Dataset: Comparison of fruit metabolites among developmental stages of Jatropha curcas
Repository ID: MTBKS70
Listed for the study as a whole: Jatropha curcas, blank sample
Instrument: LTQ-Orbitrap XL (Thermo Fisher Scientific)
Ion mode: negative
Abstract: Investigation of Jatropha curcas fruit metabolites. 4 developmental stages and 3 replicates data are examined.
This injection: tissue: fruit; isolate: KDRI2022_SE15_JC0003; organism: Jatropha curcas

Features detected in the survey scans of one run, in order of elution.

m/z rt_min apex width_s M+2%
438.930 18.78 3.7e5 23 -
193.035 18.78 2.7e5 48 -
349.019 18.78 2.4e5 16 -
660.396 18.78 1.9e5 40 -
399.092 18.78 1.8e5 7 -
648.059 18.78 1.7e5 11 -
413.097 18.78 1.5e5 11 -
593.149 18.78 1.3e5 7 -
1003.088 18.78 1.2e5 12 -
353.087 18.78 1.2e5 9 -
1147.073 18.81 2.7e5 19 23
1297.126 18.81 1.4e5 12 -
692.092 18.81 1.4e5 15 -
756.592 18.81 1.0e5 14 -
833.357 18.81 1.0e5 18 -
465.521 18.81 8.7e4 17 -
317.040 18.81 8.0e4 16 -
931.145 18.81 8.0e4 9 -
571.046 18.81 6.9e4 35 -
477.048 18.84 3.1e5 9 -
1135.072 18.84 2.2e5 10 -
395.110 18.84 1.6e5 23 -
1103.081 18.84 1.3e5 21 -
567.033 18.84 1.1e5 10 -
474.024 18.84 9.5e4 19 -
359.134 18.84 9.2e4 9 -
573.032 18.87 7.6e5 17 -
604.113 18.87 5.8e5 9 -
551.038 18.87 4.8e5 15 -
955.103 18.87 1.8e5 9 -
564.027 18.87 1.5e5 14 -
542.032 18.87 1.3e5 14 -
565.155 18.87 1.3e5 9 -
1165.583 18.87 8.3e4 12 -
465.019 18.90 1.7e5 15 -
447.150 18.92 3.4e5 8 -
1129.062 18.92 9.0e4 19 -
615.111 18.95 3.9e5 10 29
928.242 18.95 3.8e5 12 9
799.103 18.95 2.8e5 12 60
